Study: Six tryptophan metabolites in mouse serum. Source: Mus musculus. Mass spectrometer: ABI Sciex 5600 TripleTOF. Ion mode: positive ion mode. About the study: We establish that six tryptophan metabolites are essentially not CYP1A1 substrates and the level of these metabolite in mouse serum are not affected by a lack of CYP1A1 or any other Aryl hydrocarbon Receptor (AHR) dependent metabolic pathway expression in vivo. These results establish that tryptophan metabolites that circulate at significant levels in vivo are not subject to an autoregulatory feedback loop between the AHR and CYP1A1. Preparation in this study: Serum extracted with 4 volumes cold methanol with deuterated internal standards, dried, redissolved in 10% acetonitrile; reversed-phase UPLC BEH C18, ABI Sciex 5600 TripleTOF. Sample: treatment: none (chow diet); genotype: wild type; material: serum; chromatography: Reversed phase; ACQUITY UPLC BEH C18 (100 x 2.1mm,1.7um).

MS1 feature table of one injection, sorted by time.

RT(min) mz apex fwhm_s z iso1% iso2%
8.12 971.9924 4.8e2 13 - - -
8.12 971.3949 4.7e2 16 1 80 -
8.12 982.0010 4.6e2 23 - - -
8.12 915.9646 4.6e2 23 - - -
8.12 929.5693 4.5e2 31 - - -
8.12 959.9911 3.9e2 18 - - -
8.12 945.5765 3.2e2 28 - - -
8.12 939.0681 3.2e2 21 2 152 -
8.16 982.4019 7.7e2 16 - - -
8.16 960.1950 7.4e2 13 - - -
8.16 981.1074 7.2e2 16 2 111 -
8.16 976.5908 6.8e2 21 - - -
8.16 984.6051 6.8e2 23 - - -
8.16 940.3758 6.4e2 21 - - -
8.16 982.2040 6.3e2 18 - - -
8.16 956.5832 6.2e2 26 1 53 -
8.16 915.7666 6.2e2 13 - - -
8.16 982.6004 5.8e2 18 - - -
8.16 946.5778 5.4e2 18 - - -
8.16 960.3943 5.4e2 10 - - -
8.16 937.7811 5.2e2 13 - - -
8.16 918.3649 5.2e2 18 - - -
8.16 938.1767 5.0e2 13 - - -
8.16 851.9250 4.9e2 18 - - -
8.16 873.7409 4.9e2 21 - - -
8.16 982.8036 4.9e2 13 - - -
8.16 988.2085 4.5e2 23 - - -
8.16 998.6046 4.3e2 21 - - -
8.16 829.7139 4.3e2 18 - - -
8.16 896.3482 4.2e2 18 - - -
8.16 223.0941 4.2e2 16 - - -
8.16 946.1788 4.0e2 13 - - -
8.16 874.3425 4.0e2 10 - - -
8.16 999.0021 4.0e2 21 - - -
8.16 917.5562 3.9e2 13 - - -
8.16 940.1781 3.9e2 21 - - -
8.16 990.8081 3.7e2 10 - - -
8.16 906.5461 3.6e2 26 - - -
8.16 895.9557 3.5e2 18 - - -
8.16 956.8386 3.5e2 21 - - -
